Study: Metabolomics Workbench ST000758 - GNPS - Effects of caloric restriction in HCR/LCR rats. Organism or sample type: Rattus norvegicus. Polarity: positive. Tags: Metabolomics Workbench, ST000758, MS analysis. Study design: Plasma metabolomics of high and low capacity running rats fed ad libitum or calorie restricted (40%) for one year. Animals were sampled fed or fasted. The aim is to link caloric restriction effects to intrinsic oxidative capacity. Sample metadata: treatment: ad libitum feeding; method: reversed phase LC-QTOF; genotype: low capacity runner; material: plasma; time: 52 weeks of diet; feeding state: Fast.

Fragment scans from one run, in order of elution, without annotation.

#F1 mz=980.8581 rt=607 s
[102.129]=15.1; [291.231]=3.3; [369.350]=3.4; [655.487]=5.2; [945.807]=2.4; [963.727]=41.5; [980.851]=100.0

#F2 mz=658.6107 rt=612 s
[159.117]=6.2; [201.168]=3.5; [241.197]=3.8; [255.213]=3.0; [325.292]=3.0; [367.334]=84.4; [385.346]=50.3; [623.571]=5.2; [658.611]=100.0

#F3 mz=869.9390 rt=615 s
[184.080]=3.2; [185.140]=4.3; [313.275]=7.0; [313.282]=4.2; [369.354]=5.3; [370.349]=13.8; [371.346]=3.1; [523.485]=3.6; [549.475]=5.6; [551.497]=37.3; [573.490]=5.7; [575.503]=3.3; [575.526]=8.6; [577.521]=3.8; [580.541]=7.7; [589.466]=3.9; [597.460]=10.2; [597.479]=6.3; [599.492]=11.7; [613.470]=14.3; [613.499]=5.9; [613.605]=9.8; [772.613]=4.4; [782.570]=100.0; [851.714]=20.9; [852.677]=4.6; [866.945]=7.0

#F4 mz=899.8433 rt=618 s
[263.237]=5.9; [337.273]=3.5; [339.289]=4.3; [575.501]=12.1; [576.505]=20.6; [599.500]=60.8; [600.503]=85.8; [601.515]=74.5; [602.518]=100.0; [603.534]=11.3; [604.535]=21.8; [625.516]=9.6; [626.520]=20.0; [628.536]=4.2; [864.747]=12.8; [882.757]=93.1; [896.891]=7.5

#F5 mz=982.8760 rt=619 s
[102.129]=25.0; [369.351]=1.4; [726.540]=0.8; [905.711]=1.7; [965.723]=2.9; [965.763]=2.0; [982.873]=100.0

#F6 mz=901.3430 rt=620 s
[575.503]=4.2; [576.500]=9.5; [577.511]=14.5; [578.517]=8.0; [579.523]=7.8; [595.852]=6.1; [596.855]=100.0; [597.860]=58.2; [598.863]=4.0; [599.501]=9.1; [600.501]=23.7; [601.506]=39.6; [602.516]=38.5; [603.522]=43.2; [604.528]=17.8; [605.538]=9.1; [611.872]=4.0; [612.881]=52.4; [613.888]=26.3; [626.519]=11.0; [627.525]=14.0; [628.523]=4.5; [883.762]=25.1; [884.755]=16.8

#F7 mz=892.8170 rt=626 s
[59.063]=2.9; [59.072]=1.2; [88.113]=12.6; [323.104]=3.0; [369.359]=1.7; [575.380]=5.8; [576.508]=1.6; [577.490]=0.5; [577.517]=5.6; [577.553]=1.6; [593.391]=1.6; [619.524]=1.1; [827.648]=6.3; [845.668]=9.7; [857.677]=2.9; [857.710]=10.4; [857.766]=2.3; [857.842]=0.6; [875.694]=2.0; [875.731]=3.9; [875.868]=0.7; [889.931]=1.3; [892.819]=100.0

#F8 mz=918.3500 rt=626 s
[611.907]=5.3; [612.882]=32.5; [613.887]=100.0; [614.896]=33.0; [615.511]=3.8; [615.893]=3.7; [915.395]=4.0; [918.344]=69.8

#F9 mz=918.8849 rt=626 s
[88.114]=4.3; [612.883]=9.9; [613.888]=100.0; [614.892]=47.3; [615.895]=3.7

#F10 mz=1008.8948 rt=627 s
[102.128]=20.9; [116.145]=0.7; [147.126]=1.0; [301.221]=0.9; [347.167]=0.8; [367.331]=1.1; [369.350]=10.5; [370.356]=1.6; [383.365]=0.8; [575.490]=3.0; [577.517]=3.5; [601.509]=2.3; [602.511]=0.8; [602.538]=1.0; [603.548]=0.8; [604.546]=1.8; [647.628]=0.8; [669.558]=2.1; [687.568]=3.4; [738.597]=0.8; [874.781]=9.3; [973.851]=2.2; [991.716]=2.9; [991.824]=2.1; [991.913]=1.0; [1005.622]=2.7; [1008.882]=100.0

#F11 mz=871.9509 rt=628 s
[369.344]=51.1; [369.378]=29.2; [370.355]=29.2; [551.498]=31.2; [575.499]=54.6; [599.501]=93.0; [615.501]=9.4; [783.577]=10.6; [784.599]=79.7; [855.727]=100.0

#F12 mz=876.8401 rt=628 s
[263.237]=4.8; [264.241]=4.2; [265.251]=3.3; [575.502]=38.0; [576.505]=86.8; [577.509]=97.2; [578.520]=79.0; [579.523]=80.8; [601.518]=33.7; [602.521]=90.1; [603.523]=100.0; [604.536]=8.5; [605.538]=9.9; [841.752]=6.2; [859.764]=37.0; [873.966]=7.8

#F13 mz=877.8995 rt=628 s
[575.500]=11.8; [576.506]=48.8; [577.510]=93.9; [578.515]=100.0; [579.524]=75.5; [580.527]=55.2; [601.520]=8.7; [602.521]=45.6; [603.525]=91.7; [604.528]=81.4; [605.538]=5.5; [606.539]=5.0; [842.754]=3.4; [860.767]=28.8; [874.966]=4.1

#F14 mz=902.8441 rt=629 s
[576.504]=3.2; [577.511]=5.0; [578.517]=4.4; [579.523]=4.3; [600.504]=6.9; [601.516]=40.4; [602.520]=86.1; [603.524]=100.0; [604.536]=55.8; [605.539]=60.9; [628.535]=6.2; [629.538]=8.5; [867.767]=6.1; [885.778]=39.3; [899.895]=4.2

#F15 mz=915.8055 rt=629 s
[59.064]=4.3; [609.864]=4.9; [610.871]=46.5; [611.878]=100.0; [612.884]=77.5; [613.889]=29.4; [614.892]=3.6; [915.809]=46.8

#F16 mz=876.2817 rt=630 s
[263.235]=3.1; [575.500]=42.5; [576.504]=90.5; [577.514]=56.2; [578.519]=80.3; [579.523]=17.5; [601.516]=41.0; [602.520]=100.0; [603.523]=25.3; [604.535]=6.2; [858.758]=13.1; [859.761]=5.8

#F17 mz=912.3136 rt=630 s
[591.529]=1.7; [606.845]=1.9; [607.852]=21.3; [608.859]=25.2; [609.865]=21.2; [610.871]=16.5; [611.878]=10.5; [612.884]=6.8; [613.889]=3.1; [895.775]=0.8; [905.750]=1.8; [912.312]=100.0

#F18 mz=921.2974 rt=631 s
[611.883]=3.0; [612.902]=3.7; [613.888]=14.6; [614.890]=60.8; [615.895]=100.0; [616.896]=92.9; [918.338]=3.0; [921.295]=80.6

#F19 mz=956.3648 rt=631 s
[59.062]=100.0; [74.097]=12.1; [88.111]=10.8; [369.348]=64.3; [601.519]=16.2; [631.491]=12.4; [634.631]=24.9; [920.863]=22.5; [938.870]=74.0; [939.703]=10.1; [939.756]=77.3; [939.802]=10.1; [939.833]=45.5

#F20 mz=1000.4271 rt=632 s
[88.114]=1.7; [100.114]=1.6; [102.128]=14.1; [103.131]=1.2; [369.352]=2.5; [577.519]=1.0; [603.526]=0.6; [685.540]=0.5; [689.649]=1.2; [701.586]=0.7; [727.620]=1.3; [880.712]=1.2; [919.552]=1.5; [919.635]=1.4; [940.740]=2.4; [965.806]=0.9; [965.859]=1.0; [983.755]=0.5; [983.862]=5.4; [983.897]=1.2; [997.192]=1.2; [1000.424]=100.0

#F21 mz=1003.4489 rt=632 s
[88.115]=0.9; [89.117]=0.8; [102.129]=17.6; [103.132]=2.7; [333.215]=1.5; [369.348]=3.7; [370.357]=1.2; [617.477]=1.1; [629.569]=1.1; [653.555]=0.6; [664.617]=0.6; [704.551]=1.1; [917.255]=0.8; [921.292]=3.0; [943.606]=0.8; [943.729]=15.9; [944.733]=0.8; [986.677]=0.8; [986.826]=1.4; [1003.442]=100.0

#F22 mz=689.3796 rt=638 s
[235.262]=3.1; [369.350]=100.0; [370.353]=36.6; [371.363]=15.4; [383.329]=7.8; [671.473]=15.6

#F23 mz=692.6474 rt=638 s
[369.351]=45.2; [370.355]=100.0; [371.358]=64.5; [675.592]=3.7

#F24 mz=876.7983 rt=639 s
[265.252]=7.0; [339.288]=3.5; [575.499]=23.3; [577.513]=100.0; [578.524]=5.0; [578.885]=4.6; [579.089]=8.7; [579.276]=5.2; [579.526]=16.7; [603.528]=82.9; [605.538]=5.1; [859.769]=16.5; [873.981]=6.7; [876.792]=51.9

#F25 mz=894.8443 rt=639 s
[88.113]=14.1; [340.096]=1.5; [369.353]=4.8; [552.509]=1.9; [575.486]=2.4; [576.383]=3.3; [577.383]=4.4; [577.522]=1.6; [592.365]=3.4; [593.382]=1.0; [593.541]=3.1; [595.379]=2.7; [595.541]=1.5; [605.403]=2.0; [817.626]=4.0; [829.648]=10.8; [834.618]=1.7; [847.655]=8.9; [859.701]=11.2; [859.736]=1.2; [859.793]=4.8; [876.711]=3.5; [876.862]=1.8; [877.588]=1.2; [877.684]=5.3; [877.727]=5.5; [877.759]=2.3; [894.836]=100.0

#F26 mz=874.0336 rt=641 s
[200.241]=8.9; [239.242]=3.5; [337.274]=3.7; [431.345]=3.6; [573.468]=9.6; [574.494]=19.5; [575.504]=97.5; [576.506]=100.0; [577.517]=49.4; [578.521]=16.9; [599.501]=27.3; [600.505]=67.6; [601.514]=44.3; [602.515]=19.1; [603.521]=3.7; [603.547]=3.7; [758.584]=4.1; [786.586]=11.3; [786.609]=24.6; [800.711]=12.8; [855.728]=4.4; [856.738]=54.0; [856.791]=4.8; [857.745]=8.8

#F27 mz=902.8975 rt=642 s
[265.253]=4.4; [339.289]=3.4; [575.502]=15.7; [577.517]=12.0; [601.517]=49.7; [603.531]=100.0; [605.546]=47.1; [629.548]=25.6; [885.787]=19.9; [899.910]=4.6

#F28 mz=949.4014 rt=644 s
[612.884]=14.7; [613.887]=9.0; [643.926]=1.5; [644.939]=30.4; [645.945]=14.6; [907.761]=2.0; [907.795]=1.0; [946.311]=1.4; [949.394]=100.0

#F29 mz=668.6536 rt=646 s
[369.351]=42.3; [370.355]=100.0; [371.358]=71.3

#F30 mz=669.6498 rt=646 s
[147.116]=4.0; [161.132]=4.2; [369.351]=32.4; [370.353]=87.2; [371.358]=100.0; [372.360]=44.7

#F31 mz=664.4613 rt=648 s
[88.115]=2.6; [149.129]=3.9; [184.082]=3.1; [219.205]=2.7; [243.206]=2.1; [296.227]=2.4; [368.156]=1.8; [369.340]=6.1; [369.353]=37.3; [370.339]=4.4; [370.377]=8.8; [440.202]=9.6; [495.257]=2.0; [496.268]=20.3; [552.336]=16.1; [563.388]=2.2; [567.451]=6.5; [577.417]=5.5; [608.387]=22.5; [608.419]=2.3; [621.416]=3.4; [629.539]=8.6; [646.649]=9.3; [647.433]=4.6; [647.534]=31.3; [647.570]=12.8; [647.677]=18.6; [664.456]=100.0

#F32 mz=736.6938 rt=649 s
[88.075]=4.2; [88.113]=87.3; [178.998]=8.0; [194.994]=6.9; [196.992]=2.9; [243.216]=2.8; [351.215]=4.9; [367.213]=4.0; [369.331]=5.0; [369.352]=45.3; [370.352]=14.3; [383.396]=6.6; [431.288]=4.1; [449.291]=15.2; [465.279]=5.1; [579.528]=9.4; [603.541]=7.7; [629.266]=7.2; [687.731]=6.8; [701.548]=3.1; [701.575]=35.9; [701.705]=4.1; [701.742]=10.7; [718.560]=7.0; [719.570]=32.8; [719.595]=7.0; [719.753]=8.0; [736.689]=100.0

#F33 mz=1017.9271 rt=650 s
[102.129]=1.8; [369.352]=29.6; [647.568]=1.3; [737.697]=1.5; [883.762]=2.2; [935.784]=1.1; [1017.930]=100.0

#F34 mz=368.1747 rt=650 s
[102.132]=30.5; [143.088]=37.4; [145.098]=75.4; [147.122]=71.2; [157.092]=78.5; [159.112]=19.0; [167.146]=20.2; [222.799]=46.7; [222.905]=35.1; [227.181]=82.6; [248.929]=49.4; [264.015]=25.4; [281.114]=39.4; [333.275]=100.0; [351.214]=44.0

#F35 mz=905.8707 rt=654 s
[575.500]=3.2; [576.503]=5.3; [577.514]=10.9; [578.520]=17.0; [603.531]=47.8; [604.536]=91.4; [605.548]=52.9; [606.551]=100.0; [607.562]=11.3; [608.567]=23.1; [631.563]=10.4; [632.567]=23.6; [888.802]=5.4

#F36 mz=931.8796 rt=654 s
[575.501]=4.5; [576.505]=9.2; [601.516]=8.4; [602.521]=16.1; [603.533]=34.5; [604.535]=61.9; [605.544]=3.8; [606.551]=7.8; [629.547]=12.6; [630.550]=25.9; [631.565]=51.3; [632.568]=100.0; [633.577]=17.9; [634.583]=34.0; [657.581]=4.6; [658.582]=12.1; [914.823]=17.4

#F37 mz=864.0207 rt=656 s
[370.342]=4.1; [562.526]=3.3; [562.565]=5.0; [563.538]=39.6; [564.500]=5.6; [564.540]=100.0; [565.549]=14.5; [566.558]=41.4; [578.530]=5.1; [579.538]=5.1; [589.531]=4.0; [589.550]=15.4; [590.537]=13.1; [590.558]=38.9; [603.547]=3.5; [604.532]=28.3; [762.569]=15.6; [828.901]=14.2; [846.836]=13.7

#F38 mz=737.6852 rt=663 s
[179.000]=1.6; [207.212]=1.3; [233.224]=1.1; [243.212]=1.1; [315.309]=1.2; [352.230]=1.7; [355.342]=1.3; [367.326]=1.3; [369.195]=1.3; [369.354]=14.5; [370.353]=13.3; [381.366]=1.4; [383.364]=1.4; [407.366]=3.8; [431.292]=1.4; [432.284]=2.4; [449.407]=7.3; [461.409]=4.5; [475.426]=1.5; [529.480]=2.1; [579.531]=5.2; [579.555]=4.9; [684.564]=1.8; [702.411]=1.8; [702.576]=14.3; [720.575]=8.4; [720.606]=1.2; [737.691]=100.0

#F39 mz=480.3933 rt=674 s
[88.113]=100.0; [89.116]=36.0; [90.120]=4.5; [102.128]=8.3; [281.044]=3.4; [445.375]=3.6; [463.377]=6.8; [480.394]=64.4

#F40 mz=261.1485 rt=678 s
[55.061]=12.9; [98.977]=100.0; [140.005]=25.6; [141.002]=25.7; [141.013]=10.3; [158.999]=16.4; [159.039]=21.8; [159.995]=32.9; [160.032]=11.0; [160.043]=5.5; [201.033]=18.4; [201.140]=46.0

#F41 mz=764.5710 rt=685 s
[88.114]=1.0; [102.128]=10.6; [184.075]=2.6; [340.295]=0.6; [369.345]=1.1; [413.273]=1.1; [491.371]=0.6; [575.484]=0.7; [575.510]=0.5; [579.531]=15.3; [603.526]=0.7; [617.181]=4.0; [667.279]=1.7; [729.506]=0.8; [729.595]=0.7; [747.545]=0.5; [747.618]=2.8; [747.749]=0.7; [747.793]=1.6; [762.109]=1.9; [764.570]=100.0

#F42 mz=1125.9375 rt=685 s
[369.351]=9.1; [429.371]=100.0; [445.369]=6.0; [1108.930]=5.1; [1125.944]=17.8

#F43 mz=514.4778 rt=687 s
[88.113]=100.0; [117.101]=3.5; [205.196]=4.7; [271.961]=4.0; [289.967]=11.1; [369.349]=4.7; [497.473]=15.9; [512.693]=5.5; [514.477]=66.0

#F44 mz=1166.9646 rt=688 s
[369.350]=10.7; [427.363]=3.8; [429.371]=74.5; [430.375]=3.7; [445.366]=97.9; [1085.836]=6.0; [1103.861]=4.6; [1131.907]=9.2; [1131.950]=5.2; [1149.934]=31.0; [1166.974]=100.0

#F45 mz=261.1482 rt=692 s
[59.062]=6.4; [98.976]=100.0; [99.978]=11.1; [99.987]=13.5; [107.068]=6.4; [139.997]=8.2; [140.006]=11.4; [140.989]=17.2; [141.005]=4.9; [141.010]=18.0; [158.007]=7.8; [158.995]=24.8; [159.030]=12.2; [159.969]=5.2; [160.003]=16.6; [160.038]=17.5; [161.066]=5.3; [178.004]=22.1; [220.048]=6.1; [220.069]=12.3; [244.164]=3.2; [244.188]=3.2

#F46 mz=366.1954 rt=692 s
[88.112]=72.1; [201.046]=9.0; [274.209]=3.7; [279.093]=100.0; [295.230]=4.9; [331.139]=3.4; [331.241]=4.1; [349.243]=3.5; [349.269]=4.7; [349.301]=11.7; [366.200]=16.0

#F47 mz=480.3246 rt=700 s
[88.112]=100.0; [89.117]=32.0; [90.120]=3.2; [445.379]=4.1; [463.383]=3.6

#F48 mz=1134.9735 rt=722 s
[369.351]=14.9; [429.372]=44.8; [430.374]=3.4; [553.496]=3.5; [749.605]=23.4; [1117.943]=100.0; [1134.970]=35.4

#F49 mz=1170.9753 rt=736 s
[369.351]=21.6; [399.252]=5.4; [417.262]=34.8; [785.606]=39.9; [1075.754]=2.6; [1153.947]=84.3; [1154.124]=3.0; [1170.968]=100.0

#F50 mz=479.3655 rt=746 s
[88.113]=100.0; [89.117]=23.3

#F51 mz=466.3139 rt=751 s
[74.100]=7.2; [88.114]=71.2; [102.125]=3.1; [386.290]=4.5; [406.234]=3.1; [431.374]=3.2; [449.111]=7.2; [449.323]=8.0; [449.353]=8.0; [466.313]=100.0
